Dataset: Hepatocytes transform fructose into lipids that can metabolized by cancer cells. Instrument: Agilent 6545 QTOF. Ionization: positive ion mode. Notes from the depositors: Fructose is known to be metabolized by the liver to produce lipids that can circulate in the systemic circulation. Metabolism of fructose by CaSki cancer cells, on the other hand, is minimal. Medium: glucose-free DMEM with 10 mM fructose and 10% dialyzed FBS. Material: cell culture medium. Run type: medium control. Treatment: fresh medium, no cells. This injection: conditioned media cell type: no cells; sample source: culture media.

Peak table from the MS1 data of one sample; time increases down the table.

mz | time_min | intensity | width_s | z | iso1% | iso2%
332.9 | 14.13 | 2.4e2 | 4 | - | - | -
528.4 | 14.16 | 4.8e2 | 19 | - | - | -
214.9 | 14.17 | 2.7e2 | 3 | - | - | -
842.6 | 14.18 | 3.8e2 | 2 | - | - | -
484.4 | 14.21 | 3.6e2 | 15 | - | - | -
716.4 | 14.22 | 3.6e2 | 16 | - | - | -
704.5 | 14.27 | 2.7e2 | 2 | - | - | -
352.9 | 14.30 | 3.0e2 | 3 | - | - | -
672.4 | 14.32 | 3.5e2 | 6 | - | - | -
892.5 | 14.33 | 3.2e2 | 11 | - | - | -
434.8 | 14.33 | 2.7e2 | 4 | - | - | -
224.9 | 14.37 | 5.4e2 | 77 | - | - | -
716.4 | 14.37 | 3.8e2 | 9 | - | - | -
456.8 | 14.46 | 3.3e2 | 21 | - | - | -
484.4 | 14.47 | 3.8e2 | 20 | - | - | -
434.8 | 14.50 | 2.7e2 | 3 | - | - | -
682.8 | 14.54 | 3.8e2 | 4 | - | - | -
751.6 | 14.56 | 4.1e2 | 2 | - | - | -
704.5 | 14.56 | 2.9e2 | 6 | - | - | -
304.3 | 14.56 | 2.7e2 | 4 | - | - | -
236.9 | 14.57 | 2.6e2 | 2 | - | - | -
332.3 | 14.66 | 3.6e2 | 3 | - | - | -
803.2 | 14.66 | 3.6e2 | 3 | - | - | -
227.0 | 14.68 | 3.4e2 | 10 | - | - | -
824.6 | 14.69 | 4.5e2 | 16 | - | - | -
606.5 | 14.71 | 4.6e2 | 5 | - | - | -
682.8 | 14.71 | 3.4e2 | 27 | - | - | -
541.4 | 14.72 | 3.9e2 | 6 | - | - | -
284.3 | 14.73 | 4.3e2 | 25 | - | - | -
519.4 | 14.74 | 4.4e2 | 4 | - | - | -
804.5 | 14.76 | 5.4e2 | 249 | - | - | -
892.5 | 14.77 | 3.6e2 | 39 | - | - | -
456.8 | 14.77 | 3.3e2 | 7 | - | - | -
672.4 | 14.78 | 3.5e2 | 7 | - | - | -
318.3 | 14.78 | 3.1e2 | 6 | - | - | -
864.5 | 14.80 | 3.4e2 | 3 | - | - | -
378.3 | 14.80 | 3.0e2 | 3 | - | - | -
652.4 | 14.80 | 4.8e2 | 6 | 1 | 63 | -
727.7 | 14.82 | 3.7e2 | 3 | - | - | -
781.6 | 14.89 | 2.8e2 | 4 | - | - | -
163.0 | 14.90 | 3.1e2 | 6 | - | - | -
780.6 | 14.95 | 5.1e2 | 15 | - | - | -
594.8 | 14.95 | 3.6e2 | 11 | - | - | -
456.8 | 14.95 | 3.4e2 | 7 | - | - | -
660.5 | 14.95 | 4.1e2 | 126 | - | - | -
691.4 | 14.97 | 4.9e2 | 5 | - | - | -
697.5 | 14.97 | 4.3e2 | 6 | - | - | -
754.6 | 14.97 | 3.8e2 | 5 | - | - | -
711.5 | 14.98 | 3.9e2 | 4 | - | - | -
675.4 | 14.99 | 3.6e2 | 5 | - | - | -
616.8 | 15.00 | 4.5e2 | 4 | - | - | -
440.4 | 15.00 | 3.0e2 | 3 | - | - | -
744.5 | 15.01 | 2.3e2 | 4 | - | - | -
716.4 | 15.02 | 4.2e2 | 42 | - | - | -
227.0 | 15.03 | 3.3e2 | 15 | - | - | -
936.6 | 15.03 | 2.6e2 | 7 | - | - | -
322.9 | 15.04 | 3.1e2 | 8 | - | - | -
449.4 | 15.04 | 3.8e2 | 11 | - | - | -
672.4 | 15.05 | 2.7e2 | 4 | - | - | -
318.3 | 15.10 | 5.4e2 | 6 | - | - | -
227.0 | 15.10 | 3.7e2 | 13 | - | - | -
616.8 | 15.13 | 3.2e2 | 5 | - | - | -
660.8 | 15.15 | 2.5e2 | 5 | - | - | -
736.6 | 15.17 | 4.5e2 | 15 | - | - | -
284.3 | 15.18 | 3.8e2 | 14 | - | - | -
594.8 | 15.19 | 3.0e2 | 5 | - | - | -
440.4 | 15.19 | 3.7e2 | 3 | - | - | -
700.4 | 15.20 | 3.3e2 | 4 | - | - | -
660.6 | 15.21 | 4.1e2 | 47 | - | - | -
236.9 | 15.22 | 2.4e2 | 8 | - | - | -
484.4 | 15.36 | 4.0e2 | 49 | - | - | -
447.3 | 15.37 | 3.3e2 | 6 | - | - | -
704.5 | 15.38 | 3.6e2 | 44 | - | - | -
660.8 | 15.39 | 3.4e2 | 3 | - | - | -
284.3 | 15.39 | 2.8e2 | 6 | - | - | -
440.4 | 15.43 | 3.6e2 | 7 | - | - | -
236.9 | 15.44 | 3.2e2 | 4 | - | - | -
422.4 | 15.45 | 3.7e2 | 3 | - | - | -
304.3 | 15.48 | 3.4e2 | 7 | - | - | -
286.9 | 15.49 | 5.8e2 | 181 | - | - | -
660.5 | 15.49 | 3.8e2 | 6 | - | - | -
542.4 | 15.50 | 4.4e2 | 4 | - | - | -
502.4 | 15.51 | 5.4e2 | 6 | - | - | -
224.9 | 15.51 | 4.1e2 | 24 | - | - | -
484.4 | 15.51 | 3.6e2 | 4 | - | - | -
551.5 | 15.53 | 4.3e2 | 2 | - | - | -
486.4 | 15.53 | 3.3e2 | 3 | - | - | -
304.3 | 15.55 | 3.0e2 | 4 | - | - | -
704.5 | 15.58 | 3.3e2 | 6 | - | - | -
224.9 | 15.65 | 6.0e2 | 4 | - | - | -
572.4 | 15.67 | 5.0e2 | 149 | - | - | -
284.3 | 15.67 | 2.8e2 | 11 | - | - | -
288.9 | 15.68 | 3.4e2 | 15 | - | - | -
484.4 | 15.68 | 5.0e2 | 13 | - | - | -
748.5 | 15.68 | 2.9e2 | 7 | - | - | -
346.3 | 15.69 | 4.5e2 | 7 | - | - | -
704.5 | 15.69 | 3.2e2 | 4 | - | - | -
896.7 | 15.74 | 3.2e2 | 5 | - | - | -
716.4 | 15.75 | 3.7e2 | 41 | - | - | -
304.3 | 15.76 | 3.5e2 | 7 | - | - | -
304.3 | 15.81 | 3.7e2 | 2 | - | - | -
704.5 | 15.81 | 3.1e2 | 5 | - | - | -
332.3 | 15.82 | 4.1e2 | 7 | - | - | -
566.5 | 15.88 | 6.0e2 | 5 | - | - | -
484.4 | 15.88 | 3.4e2 | 3 | - | - | -
163.0 | 15.92 | 3.1e2 | 5 | - | - | -
852.7 | 15.95 | 3.6e2 | 9 | - | - | -
304.3 | 15.96 | 3.1e2 | 5 | - | - | -
672.4 | 15.97 | 3.6e2 | 4 | - | - | -
224.9 | 16.02 | 3.6e2 | 14 | - | - | -
716.4 | 16.02 | 4.6e2 | 12 | - | - | -
396.9 | 16.07 | 3.1e2 | 3 | - | - | -
164.9 | 16.07 | 3.1e2 | 3 | - | - | -
936.6 | 16.08 | 3.2e2 | 7 | - | - | -
528.4 | 16.10 | 4.9e2 | 125 | - | - | -
744.5 | 16.11 | 3.0e2 | 3 | - | - | -
892.5 | 16.11 | 3.2e2 | 5 | - | - | -
288.9 | 16.12 | 3.3e2 | 7 | - | - | -
484.4 | 16.16 | 3.3e2 | 5 | - | - | -
704.5 | 16.18 | 4.2e2 | 23 | - | - | -
892.5 | 16.18 | 3.4e2 | 12 | - | - | -
809.7 | 16.20 | 2.6e2 | 2 | - | - | -
385.3 | 16.24 | 3.5e2 | 5 | - | - | -
808.7 | 16.25 | 5.3e2 | 9 | - | - | -
716.4 | 16.28 | 3.0e2 | 10 | - | - | -
748.5 | 16.30 | 3.0e2 | 4 | - | - | -
484.4 | 16.31 | 3.4e2 | 26 | - | - | -
522.6 | 16.35 | 3.9e2 | 7 | - | - | -
284.3 | 16.36 | 3.2e2 | 20 | - | - | -
304.3 | 16.40 | 3.4e2 | 3 | - | - | -
673.5 | 16.43 | 5.4e2 | 22 | - | - | -
677.6 | 16.44 | 2.9e2 | 3 | - | - | -
332.3 | 16.49 | 4.9e2 | 5 | - | - | -
284.3 | 16.50 | 4.3e2 | 9 | - | - | -
748.5 | 16.51 | 3.6e2 | 5 | - | - | -
764.6 | 16.52 | 4.6e2 | 9 | - | - | -
672.4 | 16.57 | 2.8e2 | 8 | - | - | -
677.6 | 16.60 | 4.8e2 | 10 | - | - | -
936.6 | 16.60 | 2.7e2 | 5 | - | - | -
304.3 | 16.60 | 5.0e2 | 13 | - | - | -
501.4 | 16.62 | 4.8e2 | 7 | - | - | -
440.4 | 16.62 | 3.0e2 | 5 | - | - | -
704.5 | 16.63 | 3.5e2 | 22 | - | - | -
515.4 | 16.64 | 3.6e2 | 7 | - | - | -
892.5 | 16.71 | 4.1e2 | 71 | - | - | -
668.6 | 16.72 | 3.3e2 | 6 | - | - | -
936.6 | 16.73 | 3.5e2 | 6 | - | - | -
284.3 | 16.75 | 2.6e2 | 2 | - | - | -
217.0 | 16.81 | 2.6e2 | 7 | - | - | -
304.3 | 16.82 | 2.7e2 | 4 | - | - | -
418.9 | 16.90 | 2.4e2 | 5 | - | - | -
286.9 | 16.92 | 4.3e2 | 13 | - | - | -
748.5 | 16.96 | 3.2e2 | 3 | - | - | -
820.5 | 16.98 | 2.7e2 | 3 | - | - | -
484.4 | 16.99 | 3.2e2 | 15 | - | - | -
440.4 | 17.02 | 3.3e2 | 16 | - | - | -
486.4 | 17.03 | 5.1e2 | 3 | - | - | -
672.4 | 17.04 | 4.2e2 | 4 | - | - | -
926.3 | 17.04 | 4.8e2 | 4 | - | - | -
1200.8 | 17.04 | 4.1e2 | 5 | - | - | -
754.6 | 17.04 | 2.5e2 | 5 | - | - | -
198.2 | 17.05 | 5.2e2 | 6 | - | - | -
924.3 | 17.06 | 5.3e2 | 4 | 1 | 88 | -
285.3 | 17.07 | 6.2e2 | 6 | - | - | -
1199.8 | 17.07 | 5.3e2 | 6 | - | - | -
686.6 | 17.07 | 4.9e2 | 6 | - | - | -
184.2 | 17.07 | 4.3e2 | 4 | - | - | -
751.5 | 17.07 | 4.0e2 | 10 | - | - | -
746.6 | 17.07 | 3.3e2 | 6 | - | - | -
247.2 | 17.08 | 3.9e2 | 6 | - | - | -
195.1 | 17.08 | 3.4e2 | 6 | - | - | -
566.6 | 17.08 | 5.5e2 | 5 | - | - | -
651.6 | 17.09 | 5.2e2 | 9 | - | - | -
170.2 | 17.09 | 4.6e2 | 5 | - | - | -
462.8 | 17.09 | 4.2e2 | 29 | - | - | -
564.6 | 17.09 | 3.0e2 | 5 | - | - | -
391.3 | 17.10 | 6.1e2 | 7 | - | - | -
772.6 | 17.10 | 5.5e2 | 10 | - | - | -
590.6 | 17.10 | 4.2e2 | 6 | - | - | -
427.4 | 17.10 | 3.2e2 | 2 | - | - | -
864.5 | 17.10 | 2.6e2 | 7 | - | - | -
156.1 | 17.11 | 4.1e2 | 6 | - | - | -
226.2 | 17.11 | 3.6e2 | 5 | - | - | -
418.9 | 17.12 | 3.6e2 | 7 | - | - | -
212.2 | 17.12 | 3.6e2 | 5 | - | - | -
936.6 | 17.13 | 3.9e2 | 13 | - | - | -
773.6 | 17.13 | 2.9e2 | 3 | - | - | -
778.6 | 17.16 | 3.9e2 | 8 | - | - | -
748.5 | 17.16 | 3.9e2 | 5 | - | - | -
880.7 | 17.16 | 3.0e2 | 4 | - | - | -
501.4 | 17.17 | 3.6e2 | 4 | - | - | -
440.9 | 17.17 | 3.4e2 | 12 | - | - | -
716.4 | 17.18 | 3.9e2 | 61 | - | - | -
224.9 | 17.18 | 3.6e2 | 3 | - | - | -
164.9 | 17.18 | 3.5e2 | 7 | - | - | -
515.4 | 17.18 | 4.0e2 | 6 | - | - | -
660.5 | 17.18 | 4.0e2 | 45 | - | - | -
286.9 | 17.19 | 3.0e2 | 2 | - | - | -
704.5 | 17.21 | 4.0e2 | 22 | - | - | -
634.5 | 17.23 | 4.1e2 | 3 | - | - | -
